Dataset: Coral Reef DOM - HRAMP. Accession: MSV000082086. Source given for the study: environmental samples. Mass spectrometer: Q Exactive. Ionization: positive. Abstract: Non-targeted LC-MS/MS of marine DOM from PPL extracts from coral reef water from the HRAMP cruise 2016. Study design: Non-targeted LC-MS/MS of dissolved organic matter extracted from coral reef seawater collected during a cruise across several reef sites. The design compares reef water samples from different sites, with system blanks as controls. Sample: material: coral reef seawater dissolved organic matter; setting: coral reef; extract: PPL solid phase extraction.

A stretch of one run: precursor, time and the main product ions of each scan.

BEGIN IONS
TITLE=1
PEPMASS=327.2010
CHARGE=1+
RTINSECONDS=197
327.2028 10
177.1122 11
133.0860 58
89.0598 100
87.0442 3
END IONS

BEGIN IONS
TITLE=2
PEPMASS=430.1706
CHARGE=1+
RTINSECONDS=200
430.1760 41
413.1483 32
395.1363 97
395.0970 39
377.1705 35
377.1250 100
367.1427 46
367.1038 29
359.1523 27
359.1149 54
349.1296 62
349.0937 30
331.1188 65
321.1348 23
317.1026 30
313.1082 34
303.1242 25
289.1080 30
285.1131 37
257.1180 24
243.1031 29
201.0915 23
END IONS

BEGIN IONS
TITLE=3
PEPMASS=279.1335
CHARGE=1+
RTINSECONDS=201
279.1337 41
262.1080 4
261.1600 6
261.1232 9
247.1079 6
234.1128 3
233.1286 3
219.1023 2
218.1179 2
216.1027 4
203.1178 2
188.1074 3
187.1114 2
173.0964 3
159.0804 2
149.0237 4
147.0918 100
145.1012 2
131.0857 2
124.0761 4
END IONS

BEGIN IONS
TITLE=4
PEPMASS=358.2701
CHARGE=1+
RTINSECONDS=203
358.2701 100
341.2439 15
341.1807 8
340.2597 7
323.1122 4
322.2482 4
245.1859 24
235.1170 3
228.1596 34
227.1756 12
209.1650 6
207.1223 3
177.1121 4
147.0653 4
133.0860 19
132.1019 6
131.0704 4
114.0914 36
103.0390 37
96.0808 6
89.0598 23
87.0442 11
END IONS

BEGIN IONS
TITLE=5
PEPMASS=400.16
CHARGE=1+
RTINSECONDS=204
400.1582 53
383.1341 51
382.1500 20
365.1612 21
365.1233 100
365.0855 24
364.1070 22
347.1491 33
347.1126 75
337.1276 36
329.1387 26
329.1021 35
319.1175 55
301.1428 22
301.1062 47
273.1117 31
259.0964 18
257.1176 17
255.1015 22
245.1170 18
231.1017 18
215.1067 17
END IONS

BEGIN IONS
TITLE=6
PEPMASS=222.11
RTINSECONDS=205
222.1121 100
204.1379 13
204.1020 86
194.1177 4
178.1229 5
176.1428 3
176.1067 6
176.0705 12
175.0627 12
163.0758 3
163.0391 5
148.0392 2
147.0676 2
123.1170 4
119.0491 5
116.0707 2
91.0544 2
END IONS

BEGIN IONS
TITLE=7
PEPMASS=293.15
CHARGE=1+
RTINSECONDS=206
293.1494 100
276.1224 4
275.1389 52
275.1022 4
261.1237 4
257.1295 5
248.1271 3
247.1468 5
247.0937 3
243.1140 4
230.1176 2
229.1335 3
187.1113 2
173.0960 2
159.1170 2
159.0804 2
154.0864 2
145.1015 2
138.0913 2
136.0755 3
131.0858 2
124.0758 4
END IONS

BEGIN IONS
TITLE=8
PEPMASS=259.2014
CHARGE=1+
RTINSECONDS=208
259.2020 100
242.1752 83
241.1919 4
227.1762 7
156.1381 3
146.1177 43
129.0910 18
114.0915 62
97.0638 3
96.0808 6
95.0480 2
79.0535 4
END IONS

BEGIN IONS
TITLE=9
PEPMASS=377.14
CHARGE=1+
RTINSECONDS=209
377.1401 100
359.1616 3
359.1142 4
341.1408 1
341.1020 1
331.1650 1
331.1218 2
319.1363 36
313.1450 1
313.1082 2
285.1118 1
269.1146 1
261.1313 3
257.1163 1
239.1060 1
225.0914 1
211.1110 1
105.0697 1
95.0490 1
END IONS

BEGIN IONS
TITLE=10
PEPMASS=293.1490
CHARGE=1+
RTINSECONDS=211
293.1496 100
276.1220 5
275.1390 75
261.1238 2
260.1143 2
258.1124 3
257.1294 3
249.1606 2
248.1277 2
247.1446 10
234.1126 4
233.1293 12
231.1505 2
230.1181 2
229.1353 6
205.0986 2
162.0914 4
138.0912 2
124.0757 2
END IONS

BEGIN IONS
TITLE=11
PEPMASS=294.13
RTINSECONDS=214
294.1335 75
276.1961 5
276.1219 100
276.0902 4
262.1059 4
258.1107 8
248.1274 14
236.1640 5
234.9346 6
234.1490 3
230.1176 20
216.1030 3
202.1234 2
202.0862 2
191.0932 2
188.1075 2
END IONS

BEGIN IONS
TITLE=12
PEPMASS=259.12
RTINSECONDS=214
213.1275 80
213.0916 40
195.1013 46
177.0907 83
163.0752 49
159.1169 41
157.1009 87
149.0960 50
146.1174 81
143.0851 76
136.1123 48
135.0799 71
121.1011 40
121.0648 44
109.0649 44
107.0856 80
105.0699 47
99.0441 42
97.0648 100
95.0492 96
93.0700 90
91.0542 46
END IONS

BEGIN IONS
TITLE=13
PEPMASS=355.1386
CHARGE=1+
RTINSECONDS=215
355.1363 100
338.1252 31
337.1316 57
319.1200 53
301.1062 21
292.1181 21
291.1228 44
291.0863 30
273.1124 41
263.1255 20
263.0915 20
245.1160 29
231.1010 31
229.1221 28
227.1075 25
203.1067 30
201.0909 26
189.0912 25
185.0961 23
177.0910 22
173.0969 27
157.1015 24
END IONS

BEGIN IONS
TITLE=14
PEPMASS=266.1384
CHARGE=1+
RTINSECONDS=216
266.1387 100
248.1661 2
248.1281 40
248.0918 11
248.0558 3
230.1174 20
230.0832 3
222.1128 4
221.1297 2
220.1325 3
220.0970 3
206.1177 2
204.1381 2
204.1026 3
202.1230 4
194.1175 11
188.1063 2
180.1386 2
176.1072 3
154.1227 3
124.0757 2
85.0285 3
END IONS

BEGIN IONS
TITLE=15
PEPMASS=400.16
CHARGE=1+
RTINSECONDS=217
383.1328 49
382.1497 18
365.1614 28
365.1230 100
365.0860 18
347.1498 38
347.1123 55
337.1278 42
329.1378 29
329.1013 19
319.1537 16
319.1174 60
301.1428 23
301.1067 43
291.1229 16
283.1330 17
273.1121 32
257.1169 21
245.1166 19
217.0861 18
213.0914 16
201.0912 19
END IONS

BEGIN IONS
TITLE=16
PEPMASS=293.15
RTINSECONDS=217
293.1497 100
276.1216 3
275.1389 56
257.1306 3
248.1278 5
247.1442 7
247.1063 2
246.1001 2
230.1177 2
229.1335 3
202.1231 2
201.0892 2
187.1119 2
173.0962 2
161.0964 2
159.1162 2
157.1012 2
145.1013 2
133.1014 2
124.0756 3
107.0856 2
95.0492 2
END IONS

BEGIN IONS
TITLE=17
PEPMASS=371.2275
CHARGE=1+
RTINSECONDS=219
371.2272 3
177.1122 13
133.0860 59
89.0598 100
87.0442 4
END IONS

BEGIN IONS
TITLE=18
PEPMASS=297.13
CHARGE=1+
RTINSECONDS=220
297.1292 100
280.1180 8
279.1267 6
261.1114 5
252.1223 5
234.1125 4
233.1160 8
233.0807 5
219.0991 4
215.1066 5
205.0853 5
189.0910 5
187.1122 5
173.0959 5
163.0753 4
161.0966 4
145.1013 4
135.0801 4
119.0854 5
109.0651 4
107.0857 4
95.0494 4
END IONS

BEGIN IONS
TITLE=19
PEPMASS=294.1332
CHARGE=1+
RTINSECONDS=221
294.1331 88
276.1225 100
276.0895 4
258.1125 3
250.1442 2
248.1277 12
241.1424 3
230.1176 17
216.1024 2
202.1226 3
155.1069 7
125.0593 2
124.0759 2
END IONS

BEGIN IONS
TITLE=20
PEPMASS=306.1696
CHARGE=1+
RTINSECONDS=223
306.1694 100
288.1937 1
288.1591 16
288.1254 2
288.0880 1
274.1437 20
274.0347 1
271.1173 4
262.1794 2
260.1646 5
256.1335 10
253.1071 3
228.1386 8
225.1118 1
214.0856 3
205.0860 4
191.0698 1
177.0908 1
173.0596 2
119.0854 2
109.0647 2
96.0808 11
END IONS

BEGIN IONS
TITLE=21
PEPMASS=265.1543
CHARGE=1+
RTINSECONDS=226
265.1545 100
248.1288 5
247.1453 26
247.1059 9
229.1342 43
220.0962 7
219.1017 4
206.1178 4
201.0908 5
191.1070 4
177.0911 5
176.1074 7
173.0960 5
159.1171 4
159.0807 6
150.0914 6
145.1016 6
131.0855 6
124.0759 4
121.1012 4
119.0858 4
105.0700 4
END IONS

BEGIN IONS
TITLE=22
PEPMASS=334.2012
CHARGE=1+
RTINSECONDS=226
334.2013 100
316.1903 2
316.1567 1
316.1196 2
299.1130 2
290.2118 1
288.1265 1
281.1011 1
272.1290 1
271.1166 1
253.1087 1
235.0969 1
207.1024 1
176.1438 3
169.0861 1
151.0755 1
122.0602 16
109.0652 1
94.0652 2
93.0701 1
END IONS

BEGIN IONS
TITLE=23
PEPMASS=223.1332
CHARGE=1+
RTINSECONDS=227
223.1317 59
205.1225 39
187.1120 11
177.1274 17
165.0913 5
163.1120 33
163.0864 5
159.1170 13
147.0806 7
145.1013 12
135.1169 15
135.0806 6
123.0804 7
121.1014 6
119.0855 7
113.0597 6
109.0649 35
107.0856 7
103.0754 100
97.0649 15
95.0492 30
81.0701 7
END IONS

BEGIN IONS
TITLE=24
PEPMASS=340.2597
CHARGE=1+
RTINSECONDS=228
340.2597 91
322.2487 100
228.1595 2
227.1756 23
226.1916 6
209.1649 53
114.0914 22
113.1074 10
96.0808 21
END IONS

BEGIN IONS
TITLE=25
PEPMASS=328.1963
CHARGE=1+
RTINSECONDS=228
311.1705 15
177.1124 5
161.0813 7
133.0861 15
117.0548 100
103.0755 2
103.0392 2
89.0599 27
87.0443 2
END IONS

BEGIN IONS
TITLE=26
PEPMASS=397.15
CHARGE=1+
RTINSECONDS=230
397.1472 100
380.1356 29
379.1407 84
361.1302 70
351.1471 32
343.1181 39
333.1342 70
333.0959 34
315.1222 69
305.1029 28
301.1073 29
297.1113 34
287.1277 57
273.1116 42
271.1319 29
269.1171 39
241.1228 32
227.1080 28
215.1065 32
187.1118 31
185.0965 29
159.0805 34
END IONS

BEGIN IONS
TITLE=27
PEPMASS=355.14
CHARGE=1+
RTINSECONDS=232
355.1364 100
338.1258 28
337.1293 67
319.1183 56
309.1338 31
301.1062 26
292.1176 36
291.1231 62
273.1118 56
263.1265 25
245.1175 45
231.1012 36
229.1218 27
227.1075 25
217.0867 26
213.0921 26
203.1064 31
201.0906 25
189.0913 33
185.0962 25
173.0961 30
159.0805 28
END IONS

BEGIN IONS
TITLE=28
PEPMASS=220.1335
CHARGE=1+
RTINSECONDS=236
220.1338 83
202.1219 3
202.0857 3
190.1228 4
188.1071 100
174.0914 5
173.0836 16
164.0709 4
162.0914 4
160.0755 2
149.0471 2
148.0757 6
147.0679 3
146.0603 5
END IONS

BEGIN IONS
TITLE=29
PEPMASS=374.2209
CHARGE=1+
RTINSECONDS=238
357.1140 2
339.1440 3
339.1069 5
321.1724 22
321.1328 4
321.0962 3
311.1122 3
293.1371 3
293.1010 3
277.1458 2
275.1273 3
275.0914 2
233.1204 15
191.0733 7
189.0942 31
165.0577 3
147.0473 44
145.0681 100
121.0316 4
95.0160 57
89.0599 3
77.0056 32
END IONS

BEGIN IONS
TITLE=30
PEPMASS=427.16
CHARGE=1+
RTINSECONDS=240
410.1509 51
409.1537 82
392.1420 65
391.1412 98
381.1558 47
373.1294 88
367.1744 97
363.1451 79
345.1345 100
331.1182 49
327.1233 80
317.1399 68
317.1016 49
303.1229 50
299.1274 61
285.1117 56
273.1128 50
257.1167 59
241.1234 45
201.0916 54
175.0756 47
173.0963 54
END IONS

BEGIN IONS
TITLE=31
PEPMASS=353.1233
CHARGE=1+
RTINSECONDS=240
353.1214 100
336.1460 18
335.1538 37
335.1161 40
317.1386 33
317.1023 18
307.1194 20
289.1434 25
289.1070 35
271.1323 24
271.0986 18
261.1127 20
243.1380 16
243.1018 20
229.1219 20
215.1070 23
201.0910 19
199.1116 17
187.1114 17
173.0961 18
157.1013 16
109.0649 15
END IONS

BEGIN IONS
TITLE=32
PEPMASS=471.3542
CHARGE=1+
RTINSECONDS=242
471.3544 100
454.3263 3
453.3444 8
435.3328 1
358.2704 16
341.2440 8
340.2599 5
322.2488 6
245.1861 9
228.1597 18
227.1759 10
226.1922 1
210.1488 1
209.1650 8
135.0803 1
132.1021 2
115.0755 1
114.0915 22
113.1075 2
97.0648 1
96.0809 6
79.0544 1
END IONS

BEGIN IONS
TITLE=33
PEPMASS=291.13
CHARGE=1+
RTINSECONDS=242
291.1338 98
274.1074 24
273.1561 3
273.1237 47
247.1453 5
246.1127 12
245.1289 100
230.1199 7
228.1027 9
212.1073 5
202.1226 4
200.1072 7
199.1115 3
185.0966 3
184.1123 2
162.0914 4
159.1173 4
157.1015 4
145.1016 3
143.0858 2
136.0758 4
124.0758 30
END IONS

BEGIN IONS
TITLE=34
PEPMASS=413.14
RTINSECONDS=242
413.1362 56
396.1289 47
395.1282 77
378.1249 41
377.1212 100
359.1499 42
359.1105 57
349.1294 97
331.1541 64
331.1174 89
317.1027 42
313.1063 53
303.1229 75
289.1068 53
285.1120 61
271.0956 45
257.1174 52
243.1017 43
201.0903 48
199.1125 41
175.0752 42
109.0652 45
END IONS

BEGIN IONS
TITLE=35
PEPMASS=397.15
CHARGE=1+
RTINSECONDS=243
397.1478 100
379.1395 68
361.1303 51
351.1466 33
343.1185 28
333.1347 65
333.0974 25
319.1190 24
317.1587 44
315.1226 63
297.1118 27
287.1276 42
273.1118 29
271.1333 24
269.1170 31
241.1225 33
227.1081 26
215.1075 27
213.0910 24
199.1123 31
185.0959 24
157.1013 27
END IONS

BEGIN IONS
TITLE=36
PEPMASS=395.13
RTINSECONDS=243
395.1320 100
377.1715 24
377.1214 38
359.1532 23
359.1106 20
349.1299 20
341.1389 13
331.1552 19
331.1182 32
313.1430 18
313.1070 26
303.1231 14
285.1122 20
271.1305 13
267.1386 15
257.1168 17
243.1018 16
229.1222 14
227.1079 14
215.1076 14
157.1017 13
105.0701 15
END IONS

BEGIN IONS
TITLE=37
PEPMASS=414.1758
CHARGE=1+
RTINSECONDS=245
414.1750 27
397.1507 53
379.1402 100
379.0929 32
361.1665 21
361.1286 81
361.0907 20
351.1444 47
351.1065 18
343.1554 20
343.1179 32
333.1332 63
333.0965 22
315.1591 21
315.1223 50
301.1067 19
297.1114 19
287.1276 38
273.1123 24
269.1169 20
241.1218 23
215.1069 19
END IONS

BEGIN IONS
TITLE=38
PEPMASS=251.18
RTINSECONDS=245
234.1123 4
233.1653 100
233.1174 3
233.0921 3
205.1703 23
205.1205 3
205.0848 4
191.1060 3
187.1122 3
177.0922 3
164.1315 3
163.1241 3
161.0963 3
159.1175 3
159.0810 3
145.1012 4
135.0813 2
133.1013 3
131.0857 3
124.0769 2
105.0710 3
101.0599 6
END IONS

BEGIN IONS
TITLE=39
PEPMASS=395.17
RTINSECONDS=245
395.1728 100
377.1713 36
377.1196 53
359.1550 35
359.1095 29
349.1304 37
341.1389 20
331.1563 24
331.1183 44
313.1430 33
313.1067 32
303.1234 24
289.1072 21
285.1483 19
285.1121 29
271.1333 21
267.1020 19
257.1175 24
239.1078 20
215.1068 23
199.1117 21
157.1014 21
END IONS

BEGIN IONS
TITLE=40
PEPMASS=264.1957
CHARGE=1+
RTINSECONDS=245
264.1959 100
246.1854 1
246.1485 2
246.1109 2
220.2064 3
218.1190 1
190.0865 1
167.1069 7
165.1514 1
149.0963 7
124.1122 12
123.1170 4
121.1013 25
119.0857 1
107.0856 7
105.0699 1
98.0966 9
93.0699 1
81.0701 1
79.0545 1
END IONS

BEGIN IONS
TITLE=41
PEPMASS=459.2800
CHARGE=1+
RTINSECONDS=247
447.3464 4
406.1213 2
177.1125 12
133.0861 63
131.0701 3
89.0599 100
87.0442 8
END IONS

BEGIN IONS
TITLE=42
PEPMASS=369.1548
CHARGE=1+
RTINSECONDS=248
369.1517 100
351.1459 61
351.1071 37
333.1335 58
333.0970 29
315.1217 38
305.1381 58
305.1017 38
291.1235 29
287.1274 54
287.0912 27
273.1118 27
269.1169 29
259.1321 37
259.0952 26
245.1170 32
241.1225 35
231.1017 29
227.1070 27
217.1228 28
215.1073 28
199.1121 30
END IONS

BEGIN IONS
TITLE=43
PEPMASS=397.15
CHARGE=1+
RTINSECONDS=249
397.1476 100
380.1338 25
379.1382 72
379.1000 24
361.1298 62
351.1472 33
343.1186 33
333.1338 63
315.1222 67
301.1067 27
287.1278 36
273.1120 26
271.1328 24
269.1172 32
255.1015 29
243.1020 26
241.1227 32
229.1217 26
227.1070 31
215.1076 25
201.0913 26
199.1119 25
END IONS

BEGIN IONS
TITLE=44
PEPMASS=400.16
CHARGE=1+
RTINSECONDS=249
400.1604 25
383.1315 53
382.1513 19
365.1610 45
365.1230 100
347.1495 51
347.1125 64
337.1278 47
329.1389 21
329.1018 26
319.1543 30
319.1175 70
301.1428 34
301.1064 40
291.1234 25
275.1277 20
273.1117 36
257.1171 18
255.1009 21
231.1012 19
229.1230 21
189.0905 18
END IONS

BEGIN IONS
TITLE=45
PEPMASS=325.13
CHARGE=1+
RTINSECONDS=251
307.1566 44
307.1203 100
289.1432 40
289.1072 67
279.1261 57
261.1126 90
247.0958 39
243.1377 38
243.1022 52
233.1162 39
219.1012 43
217.1227 51
215.1071 70
201.0909 48
191.1061 37
187.1120 43
173.0963 55
171.1167 38
159.1172 45
145.1013 37
138.0916 45
124.0758 78
END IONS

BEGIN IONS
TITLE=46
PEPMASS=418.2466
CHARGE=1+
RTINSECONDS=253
383.1327 7
365.1988 16
365.1243 7
355.1382 3
347.1504 2
347.1128 4
337.1283 6
319.1179 5
291.1225 3
277.1463 3
273.1114 2
235.0994 10
233.1194 4
191.0734 16
189.0942 30
165.0579 7
147.0473 100
145.0681 55
121.0317 8
117.0912 3
95.0160 55
77.0057 31
END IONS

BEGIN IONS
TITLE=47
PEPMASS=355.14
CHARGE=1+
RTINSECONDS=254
355.1358 100
337.1296 73
319.1546 30
319.1181 59
309.1343 30
301.1070 30
291.1227 69
273.1119 47
263.1263 26
245.1176 48
231.1016 46
227.1073 30
217.1225 35
203.1065 34
199.1118 27
189.0912 27
185.0969 25
173.0962 25
161.0967 26
157.1015 32
147.0807 25
119.0857 26
END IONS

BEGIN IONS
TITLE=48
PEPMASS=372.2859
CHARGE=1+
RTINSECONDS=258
372.2867 100
355.2601 15
355.1400 4
354.2754 5
337.1651 3
337.1286 8
319.1544 3
319.1177 5
309.1329 3
291.1229 4
273.1120 3
259.2017 26
245.1173 2
242.1752 36
227.1757 9
209.1652 4
146.1177 12
133.0860 3
129.0910 5
114.0915 33
96.0809 6
89.0598 3
END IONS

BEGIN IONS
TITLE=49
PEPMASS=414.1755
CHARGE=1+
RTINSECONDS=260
414.1758 21
397.1497 44
379.1782 20
379.1393 100
379.0932 20
361.1661 31
361.1286 62
361.0913 15
351.1450 38
343.1178 23
337.1286 17
333.1332 51
319.1178 16
315.1589 18
315.1225 36
305.1383 17
297.1120 16
287.1274 30
273.1123 16
269.1175 19
241.1228 19
135.0806 23
END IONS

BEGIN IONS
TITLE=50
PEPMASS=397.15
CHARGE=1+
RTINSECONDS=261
397.1492 100
379.1787 8
379.1353 19
361.1284 20
351.1451 11
343.1183 10
333.1338 23
319.1177 8
315.1220 21
305.1391 8
297.1116 10
291.1232 8
287.1274 16
273.1117 12
269.1168 10
245.1164 9
241.1223 9
231.1016 8
227.1072 11
213.0924 8
189.0907 10
157.1012 9
END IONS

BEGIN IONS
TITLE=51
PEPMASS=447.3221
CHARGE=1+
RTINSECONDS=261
447.3215 100
429.3120 19
429.1588 3
429.1136 3
379.2584 12
373.2854 99
355.2748 18
305.2219 24
212.1649 9
201.1274 7
194.1547 3
181.1338 4
159.1171 5
155.1543 6
151.0754 5
138.1278 79
123.0807 3
121.0657 3
110.0965 3
107.0855 5
95.0865 3
93.0707 3
END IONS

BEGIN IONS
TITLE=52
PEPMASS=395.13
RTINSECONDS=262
395.1316 100
377.1673 31
377.1166 33
359.1502 28
359.1128 16
349.1285 19
341.1392 14
331.1545 22
331.1176 22
313.1429 24
313.1063 18
303.1234 15
285.1481 15
285.1116 17
271.1330 14
257.1172 16
229.1224 17
225.1283 13
215.1069 14
211.1125 12
185.0968 12
183.1169 12
END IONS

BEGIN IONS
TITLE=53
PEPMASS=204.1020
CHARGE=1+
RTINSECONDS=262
204.1022 88
189.0786 73
176.1072 100
161.0838 8
160.0873 4
END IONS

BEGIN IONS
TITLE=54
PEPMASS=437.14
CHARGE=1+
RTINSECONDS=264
419.1848 72
419.1348 100
401.1633 61
391.1344 68
383.1505 43
373.1699 64
373.1255 64
355.1555 46
355.1182 66
345.1348 41
327.1230 57
313.1433 41
313.1065 41
283.1331 38
267.1019 43
253.1230 50
241.1224 42
239.1066 43
199.1116 41
119.0856 43
109.0651 38
83.0494 42
END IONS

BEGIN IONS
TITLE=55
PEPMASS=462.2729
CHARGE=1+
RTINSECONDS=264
409.2265 6
235.0996 4
191.0736 22
189.0943 11
165.0580 6
147.0474 100
145.0681 25
121.0318 6
95.0161 41
77.0057 23
END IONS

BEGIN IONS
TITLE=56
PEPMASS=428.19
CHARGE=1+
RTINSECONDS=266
428.1906 27
411.1744 42
411.1267 31
393.1556 99
393.1162 67
375.1444 100
375.1061 50
365.1639 31
365.1204 46
357.1336 40
347.1497 61
347.1121 51
333.1338 26
329.1382 63
329.1012 30
315.1224 26
311.1273 32
301.1426 38
301.1065 27
287.1274 30
283.1324 31
273.1112 33
END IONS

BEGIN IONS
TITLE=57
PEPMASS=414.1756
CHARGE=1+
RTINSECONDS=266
414.1743 23
397.1499 54
379.1765 20
379.1382 100
361.1660 31
361.1282 62
351.1447 47
343.1553 22
343.1177 27
333.1333 58
319.1174 24
315.1587 28
315.1221 51
305.1381 25
297.1119 17
287.1274 27
273.1121 17
271.1322 16
269.1173 22
245.1178 20
227.1080 17
157.1013 17
END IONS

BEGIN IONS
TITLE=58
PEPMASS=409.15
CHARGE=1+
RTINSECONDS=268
409.1485 100
391.1369 46
373.1735 19
373.1252 35
363.1446 22
345.1708 19
345.1341 45
327.1604 19
327.1228 26
317.1387 20
303.1228 16
299.1272 33
285.1444 17
285.1139 18
281.1176 17
271.1329 21
257.1176 18
253.1240 17
239.1066 17
229.1224 17
215.1071 18
157.1017 18
END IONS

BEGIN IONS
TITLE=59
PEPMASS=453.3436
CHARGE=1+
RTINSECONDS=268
453.3439 100
435.3334 70
340.2599 5
339.2757 4
322.2488 37
321.2646 2
228.1596 10
227.1758 5
226.1917 11
209.1650 38
208.1809 3
114.0915 31
113.1074 7
96.0809 11
END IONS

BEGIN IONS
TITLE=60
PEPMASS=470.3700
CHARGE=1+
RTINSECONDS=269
453.3440 100
435.3334 47
340.2599 3
322.2491 22
228.1598 5
227.1761 3
226.1919 5
209.1651 16
114.0915 12
96.0809 4
END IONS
